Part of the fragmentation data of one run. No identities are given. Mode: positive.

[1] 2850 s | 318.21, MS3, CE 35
Ion m/z;height
301.1368;1.000

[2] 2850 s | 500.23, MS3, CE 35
Ion m/z;height
284.1205;0.061
301.2098;0.073
318.1891;0.076
369.2107;0.217
387.2531;0.206
415.2217;1.000
453.3935;0.031
472.2845;0.202
482.3093;0.216

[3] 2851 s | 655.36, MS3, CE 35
Ion m/z;height
197.1796;0.167
289.8355;0.063
294.1719;0.043
296.2470;0.056
310.1279;0.578
381.2040;0.333
409.3044;1.000
413.1678;0.049
425.4700;0.098
459.2707;0.059
506.3545;0.063
524.3656;0.482
542.2200;0.035
568.1522;0.033
637.3450;0.238

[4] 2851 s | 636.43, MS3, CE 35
Ion m/z;height
213.1209;0.042
299.4501;0.061
308.3623;0.106
310.1039;0.234
340.8824;0.129
381.2916;0.076
407.1104;0.118
409.2107;0.285
440.2088;0.232
468.1227;0.049
480.6778;0.202
492.2556;0.039
494.2006;0.089
508.4421;0.071
520.2541;1.000
523.3065;0.191
537.3253;0.917
549.0389;0.056
563.5162;0.036
565.2315;0.065
566.9974;0.057
608.4713;0.952
618.3964;0.868
619.4856;0.852

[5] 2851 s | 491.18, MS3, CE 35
Ion m/z;height
166.0701;0.067
187.0013;0.560
197.3228;0.067
215.0617;0.707
230.9965;0.135
243.2588;0.095
249.2712;0.054
277.0744;0.646
326.3674;0.063
343.9645;0.139
360.2342;0.039
362.1036;0.080
378.1916;0.091
429.3950;0.040
445.2676;0.041
446.3116;0.121
454.9802;0.062
463.1678;0.439
473.2612;1.000

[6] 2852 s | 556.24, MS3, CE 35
Ion m/z;height
450.1002;0.125
451.9124;0.064
492.7050;0.058
499.7134;1.000
505.3867;0.046
520.8002;0.057
533.2250;0.056
537.2231;0.066
539.5600;0.059
542.4127;0.308
547.6379;0.039

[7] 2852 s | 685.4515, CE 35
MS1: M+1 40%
Ion m/z;height
213.0605;0.038
229.0442;0.035
281.2574;0.038
312.1398;0.030
326.1533;0.115
342.2203;0.052
360.1793;0.112
397.2432;0.108
425.1865;0.396
437.2726;0.032
441.3198;0.100
455.1431;0.152
473.2271;0.061
526.3196;0.143
536.3495;0.074
553.7075;0.226
554.3511;1.000
568.3348;0.051
639.3057;0.035
666.8328;0.074
667.4851;0.257

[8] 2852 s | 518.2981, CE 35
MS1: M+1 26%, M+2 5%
Ion m/z;height
301.1976;0.277
302.2885;0.052
318.2078;1.000
319.2280;0.170
369.1704;0.446
370.1785;0.116
387.1257;0.300
388.1017;0.070
405.1816;0.061
472.2933;0.110
473.3648;0.034
482.3680;0.031
500.2321;0.816
501.3177;0.230

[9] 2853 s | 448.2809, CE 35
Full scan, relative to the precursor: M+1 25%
Ion m/z;height
156.0766;0.130
303.1513;0.495
313.2295;0.483
331.0796;1.000
430.1563;0.133

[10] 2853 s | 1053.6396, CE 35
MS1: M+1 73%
Ion m/z;height
351.3045;0.031
464.4016;0.030
629.4589;0.928
662.5050;0.064
742.4167;0.038
775.5932;1.000

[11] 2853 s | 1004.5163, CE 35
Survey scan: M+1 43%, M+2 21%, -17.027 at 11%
Ion m/z;height
637.4935;0.081
804.4626;1.000
805.6079;0.041
823.5295;0.186
986.6306;0.068

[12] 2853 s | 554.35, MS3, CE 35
Ion m/z;height
212.9838;0.072
229.1726;0.039
312.1396;0.046
325.8280;0.047
342.2171;0.319
378.1388;0.125
396.2257;0.044
397.2068;0.044
409.3815;0.053
423.1849;0.295
425.1994;0.116
427.1558;0.102
436.3580;0.036
437.2025;0.521
441.2294;0.538
455.1782;1.000
469.4812;0.052
483.3093;0.033
508.1788;0.120
509.3572;0.154
526.3423;0.996
536.3660;0.611

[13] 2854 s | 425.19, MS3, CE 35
Ion m/z;height
312.1613;0.255
326.1744;0.491
380.1613;0.042
397.2256;1.000

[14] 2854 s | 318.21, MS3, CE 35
Ion m/z;height
301.1463;1.000

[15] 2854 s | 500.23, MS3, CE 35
Ion m/z;height
284.1171;0.091
301.2154;0.092
318.2814;0.063
369.2804;0.224
387.1613;0.282
415.3028;1.000
465.3735;0.037
472.2991;0.208
482.2780;0.235

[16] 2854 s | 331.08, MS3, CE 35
Ion m/z;height
156.0290;0.122
303.1876;1.000

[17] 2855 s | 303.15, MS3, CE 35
Ion m/z;height
156.1023;1.000
240.1821;0.033
258.2712;0.077
285.1554;0.062

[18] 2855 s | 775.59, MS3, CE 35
Ion m/z;height
312.3180;0.041
323.3293;0.036
351.2762;0.208
450.3611;0.333
464.6279;0.065
545.5859;0.049
563.3644;0.403
634.5259;0.040
646.5598;0.045
650.1867;0.030
662.4898;1.000
676.3558;0.240
678.6215;0.033
730.4348;0.032
747.5971;0.382
757.6024;0.045

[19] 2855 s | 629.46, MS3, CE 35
Ion m/z;height
226.1456;0.045
252.2019;0.079
254.0716;0.038
279.1796;0.035
323.2509;0.392
351.2258;1.000
448.4671;0.047
466.5378;0.063
532.2958;0.137
542.3248;0.088

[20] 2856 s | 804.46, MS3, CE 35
Ion m/z;height
270.1377;0.081
280.2416;0.132
308.3981;0.385
340.3274;0.100
360.5029;0.083
409.1946;0.207
419.6422;0.051
437.3807;0.940
464.1310;0.364
498.3887;0.178
506.6122;0.161
544.2755;0.131
554.4425;0.132
579.4263;0.417
595.6799;0.267
623.2636;1.000
639.5689;0.145
641.4915;0.146
707.4420;0.449
713.5936;0.147
717.5677;0.114
758.5369;0.179
786.6529;0.160

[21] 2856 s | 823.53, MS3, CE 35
Ion m/z;height
497.0954;0.051
524.7045;0.172
619.2227;0.324
623.3866;0.188
664.3652;0.119
676.5419;0.079
692.4577;0.179
733.9561;0.152
736.0213;0.436
736.6651;0.181
778.1771;0.280
805.5506;1.000

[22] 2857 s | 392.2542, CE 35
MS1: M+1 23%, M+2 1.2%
Ion m/z;height
227.1230;0.102
233.1560;0.135
261.0535;1.000
374.1240;0.035

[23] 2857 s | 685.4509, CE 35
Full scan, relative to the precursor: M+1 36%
Ion m/z;height
213.0830;0.035
281.2943;0.034
326.0831;0.094
342.1857;0.039
360.2457;0.075
397.2597;0.100
425.2303;0.327
441.3032;0.079
455.1833;0.131
473.2570;0.055
526.4100;0.084
536.2954;0.060
554.2173;1.000
667.3533;0.273

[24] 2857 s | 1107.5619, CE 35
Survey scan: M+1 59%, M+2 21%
Ion m/z;height
424.9782;0.095
452.3641;0.195
489.1245;0.160
494.7430;0.121
526.1855;0.327
591.2965;0.239
661.6559;0.227
686.7727;0.115
708.6781;0.314
730.4135;0.192
766.3185;0.188
788.2552;0.095
873.8195;0.213
961.7765;0.427
962.3801;0.194
976.7247;0.109
990.6729;0.130
991.6648;0.439
992.7958;0.379
1015.6757;0.109
1040.2756;0.400
1050.8427;0.175
1061.5415;0.095
1073.2897;0.136
1074.9324;0.143
1077.0057;0.097
1079.7297;0.093
1089.3740;0.615
1090.9731;1.000

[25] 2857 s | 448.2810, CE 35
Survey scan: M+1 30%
Ion m/z;height
156.0395;0.128
303.1035;0.472
313.2286;0.391
331.1231;1.000
430.2697;0.140

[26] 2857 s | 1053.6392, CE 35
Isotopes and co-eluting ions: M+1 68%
Ion m/z;height
323.2459;0.038
351.1147;0.033
629.4996;0.947
662.4313;0.059
676.5615;0.050
742.5331;0.104
775.6180;1.000
1017.9768;0.033
1035.7520;0.067

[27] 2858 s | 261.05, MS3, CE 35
Ion m/z;height
233.0699;1.000

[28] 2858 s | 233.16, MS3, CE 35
Ion m/z;height
85.9663;0.227
120.0318;1.000
188.1879;0.078

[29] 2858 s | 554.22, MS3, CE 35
Ion m/z;height
212.9667;0.097
281.2076;0.040
326.1812;0.046
342.0594;0.252
378.2014;0.148
396.2549;0.049
409.1478;0.065
410.0229;0.032
413.2644;0.064
423.3179;0.254
425.2874;0.098
437.2193;0.560
441.2257;0.767
455.2303;1.000
469.3958;0.041
491.3050;0.043
508.3686;0.171
509.4887;0.209
526.3019;0.973
536.3140;0.713

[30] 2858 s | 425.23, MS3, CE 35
Ion m/z;height
312.1591;0.264
326.1757;0.481
340.1789;0.036
380.2328;0.057
397.2218;1.000

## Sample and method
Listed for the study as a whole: food metagenome, blank sample
Acquired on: LTQ-FT (Thermo Fisher Scientific)
Sample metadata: organism: food metagenome; food: Natto
Data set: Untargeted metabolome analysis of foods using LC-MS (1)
